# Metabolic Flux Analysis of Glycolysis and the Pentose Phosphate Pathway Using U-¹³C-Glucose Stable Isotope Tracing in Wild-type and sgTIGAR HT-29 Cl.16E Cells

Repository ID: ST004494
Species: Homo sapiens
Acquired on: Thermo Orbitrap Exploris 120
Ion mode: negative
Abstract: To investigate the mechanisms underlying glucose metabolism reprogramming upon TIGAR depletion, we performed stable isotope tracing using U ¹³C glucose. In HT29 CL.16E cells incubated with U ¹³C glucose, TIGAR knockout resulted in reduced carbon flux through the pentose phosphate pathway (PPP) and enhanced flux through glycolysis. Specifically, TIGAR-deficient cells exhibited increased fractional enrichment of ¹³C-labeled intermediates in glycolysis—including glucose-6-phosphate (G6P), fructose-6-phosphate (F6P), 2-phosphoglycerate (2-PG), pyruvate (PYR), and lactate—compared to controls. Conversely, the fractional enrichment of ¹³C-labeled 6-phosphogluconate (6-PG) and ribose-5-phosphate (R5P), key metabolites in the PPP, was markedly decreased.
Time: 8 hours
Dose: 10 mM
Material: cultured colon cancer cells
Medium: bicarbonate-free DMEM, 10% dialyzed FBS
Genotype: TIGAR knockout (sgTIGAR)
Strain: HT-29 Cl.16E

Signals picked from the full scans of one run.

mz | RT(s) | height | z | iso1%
144.8697 | 208 | 3.4e5 | - | -
504.6295 | 208 | 2.7e5 | - | -
154.0623 | 208 | 2.7e5 | - | -
342.9336 | 208 | 2.7e5 | - | -
285.0778 | 208 | 2.7e5 | - | -
166.9837 | 208 | 2.5e5 | - | -
169.8315 | 208 | 2.1e5 | - | -
149.0551 | 208 | 2.0e5 | - | -
193.0264 | 208 | 2.0e5 | - | -
344.9316 | 208 | 1.8e5 | - | -
166.8349 | 208 | 1.5e6 | - | -
378.1421 | 208 | 9.9e5 | - | -
288.0536 | 208 | 9.4e5 | - | -
164.8379 | 208 | 7.3e5 | - | -
271.0393 | 208 | 6.5e5 | - | -
324.0302 | 208 | 5.3e5 | - | -
372.1290 | 208 | 4.5e5 | - | -
377.1459 | 208 | 3.5e5 | - | -
201.0710 | 208 | 3.3e5 | - | -
283.0297 | 208 | 3.0e5 | - | -
367.0272 | 208 | 3.0e5 | - | -
227.0222 | 208 | 2.5e5 | - | -
319.0067 | 208 | 2.3e5 | - | -
80.9652 | 208 | 2.3e5 | - | -
89.0244 | 208 | 1.3e6 | - | -
178.8587 | 208 | 2.0e5 | - | -
837.0077 | 209 | 2.1e5 | - | -
839.3370 | 209 | 1.8e5 | - | -
88.0404 | 209 | 3.2e5 | - | -
197.9732 | 209 | 1.7e5 | - | -
82.9541 | 210 | 5.2e5 | - | -
838.0060 | 210 | 3.5e5 | 1 | 49
836.0089 | 210 | 3.2e5 | - | -
131.0451 | 211 | 2.1e5 | - | -
140.9759 | 211 | 3.4e5 | - | -
198.9542 | 211 | 2.9e5 | - | -
82.0298 | 211 | 2.6e5 | - | -
193.9790 | 211 | 2.5e5 | - | -
133.0521 | 211 | 2.2e5 | - | -
221.9581 | 211 | 1.9e5 | - | -
837.3397 | 211 | 2.9e5 | - | -
126.0310 | 211 | 2.5e5 | - | -
72.9431 | 211 | 2.4e5 | - | -
695.9982 | 211 | 2.2e5 | - | -
838.6714 | 211 | 2.0e5 | - | -
94.9251 | 212 | 1.8e6 | - | -
131.0454 | 212 | 2.4e5 | - | -
695.3327 | 212 | 2.0e5 | - | -
132.8678 | 212 | 1.3e6 | - | -
129.0324 | 212 | 5.2e5 | - | -
132.0487 | 212 | 3.4e5 | - | -
694.6670 | 212 | 1.8e5 | - | -
99.9258 | 212 | 8.3e5 | - | -
134.8648 | 212 | 6.3e5 | - | -
195.9761 | 212 | 3.1e5 | - | -
838.5047 | 212 | 2.0e5 | - | -
70.9461 | 213 | 3.0e5 | - | -
89.0244 | 213 | 1.8e6 | - | -
136.8632 | 213 | 3.4e5 | - | -
836.6740 | 213 | 2.3e5 | - | -
114.0561 | 214 | 7.7e5 | - | -
220.0931 | 214 | 6.6e5 | - | -
117.0194 | 214 | 3.4e5 | - | -
100.0404 | 214 | 3.0e5 | - | -
219.1068 | 214 | 2.8e5 | - | -
87.9726 | 214 | 1.9e5 | - | -
129.0387 | 214 | 1.5e6 | - | -
132.8679 | 214 | 1.1e6 | - | -
104.0353 | 214 | 3.7e5 | - | -
111.0200 | 214 | 1.8e5 | - | -
88.0404 | 214 | 6.4e5 | - | -
142.9729 | 214 | 3.8e5 | - | -
100.0314 | 214 | 2.8e5 | - | -
150.0589 | 214 | 1.9e5 | - | -
198.9543 | 215 | 6.4e5 | - | -
80.9652 | 215 | 4.9e5 | - | -
120.0486 | 215 | 3.6e5 | - | -
72.0455 | 215 | 2.3e5 | - | -
324.0235 | 215 | 2.1e5 | - | -
132.0124 | 215 | 2.0e5 | - | -
312.9083 | 215 | 1.9e5 | - | -
133.0521 | 215 | 1.8e5 | - | -
176.8592 | 215 | 1.7e5 | - | -
135.8948 | 215 | 9.8e5 | - | -
151.0626 | 215 | 9.1e5 | - | -
96.9696 | 215 | 8.3e5 | - | -
78.9590 | 215 | 7.0e5 | - | -
129.8930 | 215 | 3.3e5 | - | -
102.0197 | 215 | 2.6e5 | - | -
133.0143 | 215 | 2.6e5 | - | -
258.9210 | 215 | 2.5e5 | - | -
104.0353 | 215 | 8.0e5 | - | -
276.9316 | 215 | 6.8e5 | - | -
158.9391 | 215 | 5.7e5 | - | -
100.0315 | 215 | 4.6e5 | - | -
145.0619 | 215 | 3.8e5 | - | -
84.0455 | 215 | 3.6e5 | - | -
283.0298 | 215 | 3.3e5 | - | -
86.0522 | 215 | 3.2e5 | - | -
209.1547 | 215 | 2.5e5 | - | -
120.0316 | 215 | 2.4e5 | - | -
275.9353 | 215 | 2.2e5 | - | -
270.0430 | 215 | 1.8e5 | - | -
149.0560 | 215 | 9.1e5 | - | -
98.0247 | 215 | 5.1e5 | - | -
150.0593 | 215 | 4.1e5 | - | -
76.0315 | 215 | 3.7e5 | - | -
182.8616 | 215 | 2.7e5 | - | -
288.0536 | 216 | 9.5e5 | - | -
324.0302 | 216 | 9.4e5 | - | -
164.8379 | 216 | 7.0e5 | - | -
129.0387 | 216 | 6.8e5 | - | -
319.0065 | 216 | 3.3e5 | - | -
481.9772 | 216 | 2.2e5 | - | -
130.0510 | 216 | 1.9e5 | - | -
299.0303 | 216 | 1.9e5 | - | -
132.8863 | 216 | 9.0e5 | 1 | 12
96.9221 | 216 | 8.9e5 | - | -
199.8049 | 216 | 5.7e5 | - | -
168.9894 | 216 | 3.8e5 | - | -
131.8900 | 216 | 3.3e5 | - | -
142.0510 | 216 | 3.0e5 | - | -
227.0221 | 216 | 2.2e5 | - | -
271.0394 | 217 | 6.9e5 | - | -
447.1622 | 217 | 6.3e5 | - | -
177.8600 | 217 | 3.8e5 | - | -
174.8609 | 217 | 3.1e5 | - | -
193.0264 | 217 | 2.9e5 | - | -
290.0497 | 217 | 2.1e5 | - | -
291.0467 | 217 | 2.0e5 | - | -
288.0466 | 217 | 2.0e5 | - | -
157.9082 | 217 | 1.6e6 | 1 | 7
298.0998 | 217 | 1.2e6 | - | -
114.0561 | 217 | 1.1e6 | - | -
483.1193 | 217 | 7.9e5 | - | -
146.8668 | 217 | 4.3e5 | - | -
191.0197 | 217 | 3.8e5 | - | -
482.1237 | 217 | 3.5e5 | - | -
295.0897 | 217 | 3.5e5 | - | -
519.0960 | 217 | 2.9e5 | - | -
306.0766 | 217 | 2.7e5 | - | -
179.8602 | 217 | 2.5e5 | - | -
158.9089 | 217 | 2.4e5 | - | -
339.0560 | 217 | 2.1e5 | - | -
518.0996 | 217 | 1.7e5 | - | -
148.8638 | 217 | 1.7e5 | - | -
194.9058 | 217 | 1.6e6 | - | -
84.9512 | 217 | 8.4e5 | - | -
367.0272 | 217 | 8.0e5 | - | -
164.0717 | 217 | 6.6e5 | - | -
180.8595 | 217 | 6.3e5 | - | -
156.9122 | 217 | 5.0e5 | - | -
116.0628 | 217 | 4.0e5 | - | -
219.8454 | 217 | 3.9e5 | - | -
300.0968 | 217 | 3.8e5 | - | -
180.0666 | 217 | 3.0e5 | - | -
195.9058 | 217 | 2.4e5 | - | -
366.0308 | 217 | 2.1e5 | - | -
176.8593 | 217 | 1.9e5 | - | -
166.8366 | 217 | 1.4e6 | - | -
168.8319 | 217 | 9.8e5 | - | -
210.8423 | 217 | 9.5e5 | - | -
130.0874 | 217 | 9.3e5 | - | -
208.8453 | 217 | 7.1e5 | - | -
112.9225 | 217 | 6.3e5 | - | -
232.9247 | 217 | 5.6e5 | - | -
247.1041 | 217 | 5.4e5 | - | -
212.8394 | 217 | 4.5e5 | - | -
178.8588 | 217 | 4.5e5 | - | -
285.0778 | 217 | 3.3e5 | - | -
255.8221 | 217 | 3.1e5 | - | -
257.8192 | 217 | 3.1e5 | - | -
114.9207 | 217 | 3.0e5 | - | -
154.0623 | 217 | 2.6e5 | - | -
229.0933 | 217 | 2.5e5 | - | -
169.8315 | 217 | 2.5e5 | - | -
446.6709 | 217 | 2.5e5 | - | -
182.8566 | 217 | 2.5e5 | - | -
154.8807 | 217 | 2.3e5 | - | -
198.8090 | 217 | 2.2e5 | - | -
203.1312 | 217 | 2.1e5 | - | -
170.8294 | 217 | 2.0e5 | - | -
462.6448 | 217 | 1.9e5 | - | -
111.0088 | 217 | 1.8e5 | - | -
270.7980 | 218 | 1.5e6 | - | -
266.8039 | 218 | 1.4e6 | - | -
283.0808 | 218 | 8.7e5 | - | -
152.8837 | 218 | 7.6e5 | - | -
150.8867 | 218 | 5.9e5 | - | -
272.7951 | 218 | 5.0e5 | - | -
326.7596 | 218 | 4.6e5 | - | -
179.0561 | 218 | 4.4e5 | - | -
281.2486 | 218 | 4.3e5 | 1 | 24
328.7566 | 218 | 3.7e5 | - | -
346.9319 | 218 | 3.6e5 | - | -
284.7749 | 218 | 3.5e5 | - | -
444.6738 | 218 | 3.5e5 | - | -
504.6296 | 218 | 3.4e5 | - | -
518.6064 | 218 | 3.1e5 | - | -
211.0726 | 218 | 3.0e5 | - | -
